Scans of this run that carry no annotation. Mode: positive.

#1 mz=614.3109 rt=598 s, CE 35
586.8366  8.5
585.5557  44.2
584.7278  32.9
572.7485  7.9
568.9724  13.0
567.9357  100.0
566.5626  3.7
557.9920  4.6
556.9131  14.6
539.6454  4.8
500.9144  11.2
499.9223  6.7
499.0561  10.5
497.9305  4.8
484.8598  5.6
484.0404  4.1
469.0798  4.5
214.8865  16.7

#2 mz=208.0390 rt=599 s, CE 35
196.0138  10.0
192.9224  10.7
180.1244  35.1
179.1371  13.9
167.1343  100.0
163.9574  42.9
126.8845  18.3
120.0263  9.3

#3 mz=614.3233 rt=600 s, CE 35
586.9576  7.0
586.1110  10.8
585.4202  17.8
584.7964  17.8
584.1476  6.6
572.8713  14.3
568.8477  12.8
567.8577  100.0
558.1387  4.4
556.8557  11.6
540.9025  4.4
500.8907  8.1
500.0057  14.0
499.0616  6.0
484.9444  5.7
483.9614  4.4
468.9724  6.8
214.8281  20.7

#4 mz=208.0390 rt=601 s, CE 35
202.7821  9.6
199.1050  16.1
194.0489  14.2
193.0605  8.0
192.1695  30.5
186.8254  93.0
185.0055  18.3
179.9681  94.3
167.1088  100.0
164.8977  15.3
161.9702  49.7
161.1910  7.2
137.8874  19.0
104.9223  11.9

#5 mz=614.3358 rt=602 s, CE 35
586.8071  14.2
585.6606  25.6
584.8395  22.6
568.8660  8.1
567.8923  100.0
557.9831  4.0
556.7505  14.0
540.8373  3.2
501.0127  4.3
499.9675  13.5
498.8455  3.0
469.0742  3.9
459.2546  4.4
214.9551  10.9

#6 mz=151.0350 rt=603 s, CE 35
127.8636  5.9
109.9298  100.0

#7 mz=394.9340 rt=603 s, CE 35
376.9117  31.4
370.7100  14.4
368.0369  16.0
366.9281  27.1
354.0714  11.4
353.1517  47.0
350.8574  100.0
349.3661  26.7
348.2289  12.2
338.9962  13.8
338.2530  14.3
322.0408  10.0
320.8585  37.9
299.1333  11.5
281.2252  42.2
278.8839  10.6
241.0414  22.4
201.1225  12.7

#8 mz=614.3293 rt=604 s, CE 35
586.9924  3.2
585.8469  10.9
585.0582  36.5
584.0211  4.5
568.9973  5.8
567.9227  100.0
556.8140  6.1
499.9880  7.4
460.0608  3.2
214.9732  4.0

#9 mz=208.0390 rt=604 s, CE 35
193.9945  5.6
190.1572  11.8
185.0449  8.7
174.8785  3.1
167.0797  100.0
163.9029  24.7
138.8372  16.0
138.0054  10.7
137.0840  7.5
123.8466  10.4
112.0496  5.0

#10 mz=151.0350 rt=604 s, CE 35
127.8801  6.0
109.9172  100.0

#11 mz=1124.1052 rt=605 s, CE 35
1085.6362  46.9
1079.9484  21.0
1077.4517  24.3
1046.8611  36.2
994.7297  46.7
992.2933  12.8
978.7781  100.0
972.0758  30.1
959.3651  29.9
938.0059  35.1
895.8354  34.3
802.4376  62.5
780.3041  13.8
778.3434  19.1
631.3967  41.6
511.0681  57.5

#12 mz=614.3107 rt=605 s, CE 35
595.7971  4.4
586.6263  5.6
585.3532  35.0
584.3865  13.1
568.9380  9.2
567.8817  100.0
501.0371  6.5
499.9613  4.7
499.0905  4.7
458.8995  4.1
214.8786  3.8

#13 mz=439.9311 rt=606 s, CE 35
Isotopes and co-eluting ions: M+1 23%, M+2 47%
427.3887  4.0
411.2043  3.6
398.8889  100.0
392.9937  3.2
325.9896  4.6
324.9803  3.4

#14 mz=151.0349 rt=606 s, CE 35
127.9376  5.8
109.8781  100.0

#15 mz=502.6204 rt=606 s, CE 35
484.8513  11.0
483.8438  32.3
475.6551  9.9
475.0169  26.1
474.3236  12.7
473.3576  33.2
457.1650  12.8
455.9802  100.0
454.9535  12.7
443.0770  20.7
429.1869  9.8
389.0529  18.7
388.0807  32.3
386.9596  23.6
386.1584  11.6
349.0719  6.8
345.0724  9.6
331.3029  7.7

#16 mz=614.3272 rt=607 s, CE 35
595.9951  4.7
586.7610  9.2
585.9149  26.8
585.0413  20.0
584.0151  5.5
568.9996  21.8
567.9557  100.0
567.1104  5.7
558.0117  5.2
556.9492  3.5
500.9550  7.8
500.0149  10.2
469.1786  4.7
461.0428  8.4
458.9603  3.8
214.9741  4.9

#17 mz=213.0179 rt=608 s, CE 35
200.9158  4.3
194.9371  53.2
193.0492  3.5
185.9266  29.2
185.1110  11.1
183.0060  21.4
172.0098  26.2
170.9014  11.4
169.9680  100.0
169.1435  16.7
166.8930  25.7
157.9426  8.9
155.0138  8.6
149.1099  3.1
127.0460  6.3
69.0239  4.6

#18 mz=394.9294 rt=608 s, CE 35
389.3257  12.8
387.9772  13.6
376.7494  96.3
372.7108  11.8
371.9125  23.0
370.8362  15.6
367.2561  29.6
353.7056  100.0
350.9559  88.1
350.3415  18.8
349.1275  61.8
348.2150  13.0
339.0189  24.9
338.3091  12.0
320.9093  19.8
283.1711  14.0
280.9930  33.9
279.8964  15.2

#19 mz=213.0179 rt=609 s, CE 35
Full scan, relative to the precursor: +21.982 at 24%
201.0666  6.1
198.1302  5.8
196.0148  4.0
195.0342  85.8
185.9349  24.3
185.2188  26.3
184.1196  8.5
183.0188  37.1
177.2039  8.0
171.8126  85.2
169.9538  83.9
168.9318  27.7
166.8681  100.0
157.0181  15.0
155.0177  21.6
145.1731  3.7
127.0721  15.6
69.0665  10.3

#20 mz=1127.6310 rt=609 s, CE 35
1086.0923  45.0
1073.0374  55.6
1012.9065  100.0
899.8453  84.8
899.0093  26.3
643.0168  24.9

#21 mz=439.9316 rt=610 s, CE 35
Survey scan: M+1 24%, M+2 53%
427.8074  3.0
421.3843  4.5
416.1861  13.7
414.9752  3.8
411.2049  3.7
398.8719  100.0
394.1391  4.9

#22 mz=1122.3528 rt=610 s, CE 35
1058.2369  4.7
991.0879  26.8
990.1677  100.0
970.0929  4.3
891.2579  5.6
890.1829  46.2
878.0886  37.7
790.0675  11.0
779.1356  9.5
778.1575  14.9
766.0129  20.4
678.2518  3.3
646.2679  3.9
575.1277  5.8
554.1594  4.4

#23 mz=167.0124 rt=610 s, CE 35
125.8807  100.0

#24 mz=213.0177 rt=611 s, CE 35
203.2115  4.4
200.8046  11.5
195.0077  48.0
192.2332  12.1
185.9264  9.8
184.9912  5.9
183.0410  11.2
171.8237  100.0
169.9919  15.6
169.0539  12.1
127.0048  5.5
88.1107  3.2
69.0669  3.5

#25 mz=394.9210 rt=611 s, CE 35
389.0271  16.0
378.0427  24.4
377.1280  58.9
375.4518  47.3
371.9663  45.0
369.0277  15.4
368.2143  23.4
366.9520  14.0
359.0455  45.2
354.1371  37.5
353.2600  100.0
350.7274  74.5
349.2389  58.7
348.0756  21.3
320.9465  35.4
298.7781  17.9
281.2479  24.8
247.8661  15.8

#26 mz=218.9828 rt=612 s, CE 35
200.8422  100.0
172.9981  10.0

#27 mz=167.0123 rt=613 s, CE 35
125.9033  100.0

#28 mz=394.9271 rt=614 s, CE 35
383.4174  38.0
379.2768  55.9
377.1266  91.4
371.8660  24.8
371.2083  26.4
358.3994  27.3
353.8375  96.1
353.1020  29.4
350.8062  100.0
349.1196  60.4
348.2265  43.9
344.2875  34.2
340.4179  34.2
312.7840  27.0
279.2655  47.4
255.2624  33.3
244.0956  33.9
215.1680  22.7

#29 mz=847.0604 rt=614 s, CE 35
837.2508  22.8
820.1378  22.8
802.7668  16.1
800.9837  47.0
798.3110  78.9
791.1964  100.0
789.7126  72.5
769.7759  85.2
735.9067  26.8
732.9822  29.4

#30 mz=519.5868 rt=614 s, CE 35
505.3829  28.5
502.9126  11.9
500.9704  52.8
498.6824  48.9
497.0810  23.8
496.4312  19.4
490.7198  18.4
473.1974  100.0
446.0589  20.3
430.2263  23.7
406.0227  60.2
405.1928  20.6
403.4412  20.7
397.1290  18.8
361.8388  16.4
315.3920  53.4
270.2654  14.3
199.1864  18.7

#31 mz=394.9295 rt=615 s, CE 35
382.9080  19.5
377.9552  33.9
377.0868  75.5
376.4044  53.2
368.3307  36.4
352.1246  22.0
350.6655  100.0
349.1514  66.8
338.1074  31.1
334.0880  20.0
321.1523  21.6
319.2731  25.8
317.2463  21.8
290.2148  20.1
281.1496  65.8
255.0645  20.1
248.2092  28.8
201.1759  20.5

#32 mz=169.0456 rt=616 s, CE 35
145.8899  7.4
128.0111  100.0

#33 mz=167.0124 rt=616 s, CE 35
125.8820  100.0

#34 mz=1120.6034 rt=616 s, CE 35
1105.0557  100.0
1093.0857  27.5
990.2715  33.1
890.2896  25.1
865.9137  7.5
588.3539  6.8

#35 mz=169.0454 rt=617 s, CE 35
145.8738  7.1
127.9416  100.0

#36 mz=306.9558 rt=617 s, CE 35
283.8751  8.5
283.0292  5.0
279.0681  3.3
265.8944  100.0
261.0734  10.9

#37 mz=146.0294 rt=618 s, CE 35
144.0318  3.6
143.0479  5.6
129.9930  4.1
129.0346  79.2
128.0591  100.0
123.1588  6.0
118.0143  26.1
112.0903  3.8
105.1415  3.3
101.9507  44.4
99.8503  5.1
87.0661  4.0
74.9914  28.8
73.9718  6.8
72.0142  36.0

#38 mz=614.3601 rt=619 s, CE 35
612.3076  100.0
608.9348  21.8
602.3911  21.4
599.4402  33.5
596.0075  64.7
591.2551  65.9
587.0361  75.4
585.6474  28.7
584.6801  31.1
568.9925  76.1
568.0454  98.8
545.6252  43.1
521.5817  32.6
520.0087  21.2
488.4697  46.9
461.4856  69.9
373.2541  33.1
349.3090  33.7

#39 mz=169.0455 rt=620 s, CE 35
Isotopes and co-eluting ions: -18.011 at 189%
145.9199  7.7
127.8907  100.0

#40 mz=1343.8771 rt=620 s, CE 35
1320.6438  100.0

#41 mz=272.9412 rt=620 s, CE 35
254.8495  5.2
249.8616  30.0
231.9955  100.0

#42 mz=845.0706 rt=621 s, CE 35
829.3557  8.7
820.6989  58.9
817.3828  36.6
812.3719  27.0
808.8481  100.0
801.7224  86.6
799.3771  18.0
777.1236  43.0
770.7240  21.6
766.5767  21.9
755.1567  32.8
741.9708  8.6
605.1807  17.0
572.6641  6.4

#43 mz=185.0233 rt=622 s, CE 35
167.0934  13.7
157.0711  6.7
143.9307  100.0
140.9507  21.8
139.0622  4.1
122.9401  4.6

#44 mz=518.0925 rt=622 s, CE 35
508.9930  62.5
505.4721  26.3
504.4441  42.4
497.5217  64.8
495.2112  48.4
490.9200  33.5
488.7664  55.4
487.7047  43.7
484.2142  73.9
482.8279  48.3
477.8474  30.2
472.1635  91.3
471.4158  100.0
459.1359  93.8
456.1244  50.5
445.0576  17.8
441.2120  20.8
403.0690  63.5

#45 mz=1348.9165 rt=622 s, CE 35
1344.2844  45.8
1292.0256  100.0

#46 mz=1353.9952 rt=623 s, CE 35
1335.8290  100.0
1306.9408  52.5

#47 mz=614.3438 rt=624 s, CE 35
605.5499  64.2
598.5028  80.8
597.3386  13.3
596.3808  23.4
594.5338  5.6
590.5585  12.4
587.4265  25.2
584.9954  8.9
579.2846  20.5
571.3454  26.1
568.8980  37.5
567.9805  100.0
562.8879  33.9
540.9937  10.1
523.2006  14.2
476.2222  5.1
307.1555  11.0
271.7655  8.8

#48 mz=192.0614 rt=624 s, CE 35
183.8773  3.6
176.9236  15.1
173.9272  6.9
171.2117  14.7
163.9490  15.2
156.0685  12.0
150.9846  100.0
150.0459  55.2
148.0150  3.2
145.9770  4.0
134.9305  3.4
119.1211  5.3

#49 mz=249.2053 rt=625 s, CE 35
231.9526  4.8
230.9908  46.9
226.0558  3.6
221.1224  5.9
213.1554  3.7
208.0914  21.2
202.9417  20.2
190.1359  3.6
188.8267  10.1
174.9862  8.3
173.1691  100.0
159.0381  8.1
116.9797  17.8
115.0483  38.3
101.0335  7.4

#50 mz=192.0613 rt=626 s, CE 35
180.1077  8.1
176.9036  11.6
174.0047  8.6
171.1727  18.0
168.9406  5.9
163.9572  12.8
150.9157  100.0
149.8589  41.7
136.1707  3.0

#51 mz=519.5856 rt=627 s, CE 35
513.8090  33.7
511.1886  16.9
504.0363  100.0
501.7586  8.0
501.0504  48.2
496.7994  9.1
495.8542  40.4
491.9632  7.4
489.2414  35.9
486.7942  21.8
485.4700  48.8
478.8458  14.5
474.2144  10.0
473.1906  24.3
464.0407  7.2
460.3627  10.1
430.5208  50.7
413.2914  16.5

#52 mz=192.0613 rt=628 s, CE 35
180.9340  3.8
180.0082  13.2
176.9308  32.1
173.8791  14.4
173.0784  3.7
170.9836  26.9
163.9334  16.2
156.1322  16.5
150.9532  100.0
149.8991  68.5
119.0448  4.4

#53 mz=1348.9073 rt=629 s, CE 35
1325.3459  100.0
1095.9768  36.9

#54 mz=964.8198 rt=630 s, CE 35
946.9653  43.7
941.5500  53.4
896.2345  17.5
839.1358  100.0
837.0697  51.3

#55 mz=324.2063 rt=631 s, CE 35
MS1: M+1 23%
307.0934  3.6
269.1704  100.0
268.1703  50.2

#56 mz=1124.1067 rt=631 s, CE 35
992.0795  100.0
938.9159  42.4
878.0535  50.8
779.5221  90.0

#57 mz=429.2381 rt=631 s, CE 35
423.9160  27.8
420.1147  57.2
411.4130  83.2
408.5021  41.1
405.8669  48.6
393.0556  25.5
392.0070  30.9
387.8197  58.1
382.9042  100.0
357.2741  47.6
341.2845  63.7
317.1799  27.4
316.2248  51.6
315.1631  61.8
301.1520  50.3
299.1901  48.5
214.9902  34.7
175.1331  30.8

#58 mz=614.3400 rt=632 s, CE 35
578.4783  44.3
568.2825  100.0
550.7923  72.8
546.6685  78.5
531.2262  26.0
530.2753  36.3
526.1255  40.3
507.4062  43.0
501.3341  12.3
500.0768  10.5
499.2111  83.9
484.5916  35.1
467.9060  15.2
439.2952  24.0
399.2131  29.9
282.9908  45.8
193.0822  22.7

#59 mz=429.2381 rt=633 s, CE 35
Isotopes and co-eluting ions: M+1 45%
419.7301  10.0
418.1083  9.9
410.8524  11.7
401.4052  18.9
388.9493  14.1
385.0388  9.4
383.0868  100.0
357.3036  12.8
345.1533  35.8
341.1237  43.3
322.2848  9.5
315.1678  46.2
299.1937  61.3
288.1263  10.5
285.0341  15.7
239.2798  11.5
203.0709  21.5
201.0856  13.0

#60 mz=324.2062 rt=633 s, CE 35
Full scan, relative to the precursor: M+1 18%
307.2320  3.0
269.2541  100.0
268.1705  83.9
212.1139  3.3

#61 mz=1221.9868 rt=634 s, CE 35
1091.0312  18.5
1090.0481  100.0
1069.8049  6.6
989.9944  54.3
979.2520  7.8
978.0526  26.1
891.1893  3.2
889.8518  11.5
879.0126  17.9
878.0624  17.6
798.1620  3.1
778.2924  16.4
775.3529  5.2
767.0302  3.1
655.2504  6.8

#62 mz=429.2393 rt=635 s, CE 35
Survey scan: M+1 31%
411.3526  35.8
401.0730  10.4
393.4815  17.8
387.9385  8.9
385.2245  15.2
384.2654  7.5
383.0237  32.0
368.1279  11.5
360.9205  13.5
344.8209  42.3
342.9805  27.4
341.0054  13.0
339.0614  14.1
292.7831  100.0
290.9177  20.4
276.8752  28.4
231.1331  7.3
213.0901  9.3

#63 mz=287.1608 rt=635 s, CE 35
277.8197  3.9
270.1577  4.4
269.1789  30.4
259.0215  7.0
245.8674  19.9
244.9069  7.6
242.9917  28.3
241.0201  15.7
225.0352  25.1
223.0709  4.1
212.9525  6.4
203.0156  100.0
189.9016  4.6
125.0218  3.2

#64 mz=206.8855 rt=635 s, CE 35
122.8347  100.0

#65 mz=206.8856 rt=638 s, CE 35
122.8607  100.0

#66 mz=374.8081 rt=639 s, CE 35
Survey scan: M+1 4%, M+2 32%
290.7305  100.0
223.0356  3.6

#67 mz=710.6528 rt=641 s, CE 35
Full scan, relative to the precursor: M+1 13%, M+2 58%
626.9977  5.9
626.3508  33.6
542.5564  100.0
475.1945  6.8
458.8552  29.5
290.7293  8.2

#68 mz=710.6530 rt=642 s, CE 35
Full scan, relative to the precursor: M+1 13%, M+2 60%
642.8475  3.7
626.6026  20.8
542.5403  100.0
458.7755  10.8

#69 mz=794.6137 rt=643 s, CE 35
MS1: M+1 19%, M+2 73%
710.6667  33.5
709.8948  41.5
626.5145  100.0
542.5525  64.2
458.8276  24.3
374.7335  4.4
290.7428  10.8

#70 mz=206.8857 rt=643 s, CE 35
122.8107  100.0

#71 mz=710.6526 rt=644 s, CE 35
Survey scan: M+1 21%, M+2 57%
627.0358  3.3
626.2800  16.4
543.1505  5.4
542.4668  100.0
458.6592  19.8
426.7530  4.1

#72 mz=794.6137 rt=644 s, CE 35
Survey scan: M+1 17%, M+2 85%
734.5516  9.8
710.1905  44.3
709.1472  4.8
640.2054  8.1
626.6431  60.5
615.0341  20.8
542.5160  100.0

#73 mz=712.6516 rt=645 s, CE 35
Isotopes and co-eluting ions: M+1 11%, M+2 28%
628.5143  53.2
626.0251  10.7
544.5429  100.0
542.7891  18.6
526.2769  4.2
458.4356  3.6
290.9126  5.2

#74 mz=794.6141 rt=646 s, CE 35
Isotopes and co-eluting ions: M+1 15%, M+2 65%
710.4416  100.0
652.9739  8.6
626.2841  25.1
542.6171  94.4
510.4850  6.7
483.4478  6.8
417.4301  7.4

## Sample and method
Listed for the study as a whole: Petroselinum crispum, blank sample
Acquired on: LTQ-FT (Thermo Fisher Scientific)
Run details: cultivar: Paramount; tissue: shoot; organism: Petroselinum crispum; treatment: cultivation shelf grown
Study: LC-MS analysis of parsley
Repository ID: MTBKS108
